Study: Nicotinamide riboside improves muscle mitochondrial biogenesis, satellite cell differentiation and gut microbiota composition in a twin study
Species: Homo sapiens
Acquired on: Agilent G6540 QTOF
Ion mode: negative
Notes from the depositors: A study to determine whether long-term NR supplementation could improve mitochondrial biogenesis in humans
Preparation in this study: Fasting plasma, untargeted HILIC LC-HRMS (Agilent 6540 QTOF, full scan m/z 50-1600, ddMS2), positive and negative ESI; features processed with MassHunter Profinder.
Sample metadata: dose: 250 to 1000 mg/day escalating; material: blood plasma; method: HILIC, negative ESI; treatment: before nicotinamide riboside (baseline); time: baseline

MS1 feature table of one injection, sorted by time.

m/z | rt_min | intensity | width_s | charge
722.994 | 1.07 | 8.8e2 | 7 | -
266.989 | 1.07 | 8.4e2 | 7 | -
634.999 | 1.08 | 1.3e3 | 26 | -
414.997 | 1.08 | 1.2e3 | 29 | -
519.001 | 1.08 | 1.0e3 | 9 | -
502.990 | 1.08 | 1.0e3 | 4 | -
282.999 | 1.08 | 9.7e2 | 23 | -
777.001 | 1.08 | 9.6e2 | 16 | -
797.019 | 1.08 | 9.6e2 | 6 | -
602.991 | 1.08 | 9.0e2 | 7 | -
826.998 | 1.08 | 8.6e2 | 6 | -
212.979 | 1.08 | 8.4e2 | 9 | -
437.000 | 1.10 | 1.2e3 | 23 | -
709.007 | 1.10 | 1.1e3 | 5 | -
643.002 | 1.10 | 1.1e3 | 23 | -
428.994 | 1.11 | 9.6e2 | 24 | -
458.995 | 1.12 | 1.1e3 | 8 | -
366.992 | 1.12 | 1.0e3 | 6 | -
707.003 | 1.12 | 9.5e2 | 27 | -
240.990 | 1.12 | 8.9e2 | 18 | -
546.999 | 1.13 | 1.0e3 | 17 | -
713.008 | 1.13 | 1.0e3 | 6 | -
588.329 | 1.14 | 1.2e3 | 3 | -
687.001 | 1.14 | 9.5e2 | 46 | -
558.327 | 1.14 | 8.9e2 | 4 | -
524.335 | 1.15 | 1.3e3 | 4 | -
636.349 | 1.15 | 1.2e3 | 4 | -
508.998 | 1.15 | 9.8e2 | 4 | -
450.989 | 1.16 | 1.3e3 | 5 | -
560.994 | 1.16 | 1.0e3 | 12 | -
556.315 | 1.17 | 1.1e3 | 2 | -
674.999 | 1.17 | 9.9e2 | 14 | -
709.000 | 1.17 | 9.4e2 | 16 | -
113.989 | 1.17 | 8.8e2 | 5 | -
258.999 | 1.18 | 1.2e3 | 7 | -
580.996 | 1.18 | 1.1e3 | 20 | -
672.997 | 1.18 | 1.0e3 | 39 | -
803.001 | 1.18 | 8.7e2 | 40 | -
438.995 | 1.19 | 1.2e3 | 20 | -
300.997 | 1.19 | 1.1e3 | 5 | -
640.993 | 1.19 | 1.0e3 | 11 | -
410.991 | 1.19 | 8.7e2 | 4 | -
632.996 | 1.19 | 8.6e2 | 9 | -
424.992 | 1.20 | 1.2e3 | 34 | -
226.993 | 1.20 | 1.1e3 | 17 | -
448.993 | 1.20 | 1.1e3 | 4 | -
280.989 | 1.20 | 1.1e3 | 6 | -
399.000 | 1.20 | 1.1e3 | 6 | -
540.993 | 1.20 | 1.0e3 | 8 | -
762.998 | 1.20 | 9.0e2 | 11 | -
508.989 | 1.20 | 8.9e2 | 4 | -
650.994 | 1.20 | 8.4e2 | 6 | -
584.995 | 1.21 | 9.7e2 | 5 | -
362.989 | 1.21 | 9.6e2 | 6 | -
695.005 | 1.21 | 9.3e2 | 6 | -
274.991 | 1.21 | 9.2e2 | 8 | -
244.986 | 1.22 | 1.3e3 | 7 | -
538.995 | 1.22 | 1.0e3 | 25 | -
398.993 | 1.22 | 9.2e2 | 10 | -
727.007 | 1.23 | 9.7e2 | 12 | -
256.987 | 1.23 | 9.3e2 | 8 | -
729.005 | 1.23 | 9.2e2 | 14 | -
453.000 | 1.23 | 9.1e2 | 5 | -
320.996 | 1.23 | 8.4e2 | 5 | -
544.996 | 1.24 | 1.1e3 | 27 | -
378.992 | 1.24 | 1.0e3 | 8 | -
192.989 | 1.24 | 8.7e2 | 11 | -
360.996 | 1.25 | 1.0e3 | 13 | -
568.999 | 1.25 | 1.0e3 | 24 | -
713.007 | 1.25 | 9.3e2 | 26 | -
486.993 | 1.25 | 8.4e2 | 3 | -
585.004 | 1.25 | 8.3e2 | 6 | -
344.992 | 1.26 | 1.2e3 | 4 | -
558.333 | 1.26 | 1.2e3 | 3 | -
1111.694 | 1.26 | 9.8e2 | 2 | -
752.997 | 1.26 | 8.3e2 | 16 | -
307.000 | 1.27 | 1.1e3 | 14 | -
683.005 | 1.27 | 1.1e3 | 20 | -
400.990 | 1.27 | 1.1e3 | 4 | -
745.002 | 1.27 | 9.9e2 | 17 | -
641.008 | 1.27 | 9.8e2 | 10 | -
807.006 | 1.27 | 9.3e2 | 13 | -
553.005 | 1.27 | 8.8e2 | 12 | -
689.007 | 1.27 | 8.7e2 | 3 | -
536.995 | 1.28 | 1.1e3 | 4 | -
436.992 | 1.28 | 1.0e3 | 12 | -
431.001 | 1.28 | 1.0e3 | 10 | -
854.998 | 1.28 | 9.2e2 | 12 | -
905.013 | 1.28 | 8.8e2 | 26 | -
815.005 | 1.28 | 8.8e2 | 16 | -
294.984 | 1.29 | 1.3e3 | 12 | -
586.314 | 1.29 | 1.2e3 | 3 | -
678.996 | 1.29 | 1.0e3 | 9 | -
790.994 | 1.29 | 1.0e3 | 4 | -
653.003 | 1.29 | 8.9e2 | 4 | -
362.995 | 1.29 | 8.5e2 | 5 | -
589.000 | 1.30 | 1.0e3 | 8 | -
701.002 | 1.30 | 8.7e2 | 15 | -
344.987 | 1.31 | 1.2e3 | 8 | -
514.998 | 1.31 | 1.1e3 | 30 | -
552.995 | 1.31 | 9.3e2 | 15 | -
542.992 | 1.31 | 8.9e2 | 9 | -
827.012 | 1.31 | 8.4e2 | 6 | -
767.003 | 1.31 | 8.4e2 | 19 | -
632.317 | 1.32 | 1.3e3 | 3 | -
350.998 | 1.32 | 1.2e3 | 4 | -
458.993 | 1.32 | 1.1e3 | 46 | -
578.999 | 1.32 | 9.7e2 | 23 | -
483.002 | 1.33 | 1.2e3 | 6 | -
638.998 | 1.33 | 1.0e3 | 28 | -
342.992 | 1.33 | 9.3e2 | 15 | -
304.994 | 1.33 | 9.3e2 | 10 | -
348.998 | 1.33 | 8.7e2 | 4 | -
721.009 | 1.33 | 8.3e2 | 21 | -
394.991 | 1.34 | 1.3e3 | 17 | -
291.003 | 1.34 | 1.2e3 | 4 | -
581.005 | 1.34 | 1.2e3 | 9 | -
499.005 | 1.34 | 1.1e3 | 9 | -
478.997 | 1.34 | 1.0e3 | 13 | -
346.997 | 1.34 | 1.0e3 | 5 | -
666.995 | 1.34 | 8.8e2 | 9 | -
671.004 | 1.34 | 8.6e2 | 7 | -
354.991 | 1.35 | 1.0e3 | 7 | -
597.008 | 1.35 | 9.9e2 | 6 | -
366.998 | 1.35 | 9.1e2 | 5 | -
649.001 | 1.35 | 8.8e2 | 19 | -
689.005 | 1.36 | 1.3e3 | 20 | -
1103.653 | 1.36 | 1.1e3 | 4 | 1
584.996 | 1.36 | 1.1e3 | 112 | -
797.002 | 1.36 | 9.0e2 | 19 | -
288.998 | 1.36 | 8.9e2 | 9 | -
823.006 | 1.36 | 8.5e2 | 46 | -
430.994 | 1.37 | 1.0e3 | 7 | -
510.998 | 1.38 | 1.1e3 | 19 | -
1033.647 | 1.38 | 8.5e2 | 2 | -
1025.634 | 1.38 | 8.4e2 | 4 | 1
454.997 | 1.39 | 1.2e3 | 13 | -
384.994 | 1.39 | 1.1e3 | 20 | -
280.986 | 1.39 | 8.5e2 | 27 | -
897.013 | 1.39 | 8.5e2 | 6 | -
765.006 | 1.39 | 8.4e2 | 21 | -
787.006 | 1.39 | 8.3e2 | 18 | -
526.317 | 1.40 | 1.3e3 | 3 | -
492.997 | 1.40 | 1.2e3 | 69 | -
487.001 | 1.41 | 1.3e3 | 14 | -
470.994 | 1.41 | 1.2e3 | 10 | -
548.997 | 1.41 | 1.2e3 | 31 | -
582.339 | 1.41 | 1.1e3 | 3 | -
495.002 | 1.41 | 9.5e2 | 4 | -
344.983 | 1.42 | 1.3e3 | 3 | -
555.003 | 1.42 | 1.3e3 | 11 | -
600.996 | 1.42 | 1.3e3 | 10 | -
423.001 | 1.42 | 1.3e3 | 17 | -
498.995 | 1.42 | 1.2e3 | 6 | -
322.996 | 1.42 | 1.1e3 | 7 | -
619.003 | 1.42 | 1.1e3 | 20 | -
402.999 | 1.42 | 1.1e3 | 10 | -
717.003 | 1.42 | 1.0e3 | 20 | -
286.991 | 1.42 | 9.5e2 | 12 | -
837.014 | 1.42 | 9.0e2 | 15 | -
743.007 | 1.42 | 9.0e2 | 15 | -
891.007 | 1.42 | 8.7e2 | 10 | -
741.001 | 1.42 | 8.5e2 | 9 | -
306.996 | 1.43 | 1.2e3 | 22 | -
426.988 | 1.43 | 1.1e3 | 17 | -
346.996 | 1.43 | 1.1e3 | 9 | -
655.003 | 1.43 | 9.2e2 | 34 | -
877.002 | 1.43 | 9.2e2 | 7 | -
274.993 | 1.43 | 9.0e2 | 6 | -
579.006 | 1.43 | 8.8e2 | 6 | -
703.009 | 1.43 | 8.8e2 | 4 | -
366.991 | 1.43 | 8.6e2 | 13 | -
338.995 | 1.44 | 1.3e3 | 12 | -
601.003 | 1.44 | 1.2e3 | 11 | -
382.997 | 1.44 | 1.2e3 | 35 | -
577.003 | 1.44 | 1.1e3 | 15 | -
354.990 | 1.44 | 1.0e3 | 6 | -
476.993 | 1.44 | 1.0e3 | 5 | -
653.001 | 1.44 | 1.0e3 | 28 | -
777.007 | 1.44 | 8.5e2 | 16 | -
759.004 | 1.44 | 8.4e2 | 25 | -
468.998 | 1.46 | 1.3e3 | 12 | -
631.001 | 1.46 | 1.1e3 | 27 | -
491.000 | 1.46 | 1.1e3 | 13 | -
364.999 | 1.46 | 1.1e3 | 9 | -
187.041 | 1.46 | 1.1e3 | 5 | -
546.999 | 1.46 | 1.1e3 | 45 | -
590.997 | 1.46 | 1.0e3 | 10 | -
747.010 | 1.46 | 9.3e2 | 10 | -
690.999 | 1.46 | 8.3e2 | 28 | -
259.000 | 1.47 | 1.2e3 | 17 | -
549.003 | 1.47 | 1.1e3 | 17 | -
570.997 | 1.47 | 1.1e3 | 27 | -
250.993 | 1.47 | 1.1e3 | 15 | -
680.996 | 1.47 | 1.0e3 | 11 | -
677.003 | 1.47 | 1.0e3 | 23 | -
559.001 | 1.47 | 9.9e2 | 16 | -
640.997 | 1.47 | 9.9e2 | 13 | -
670.996 | 1.47 | 9.4e2 | 35 | -
843.005 | 1.47 | 8.7e2 | 37 | -
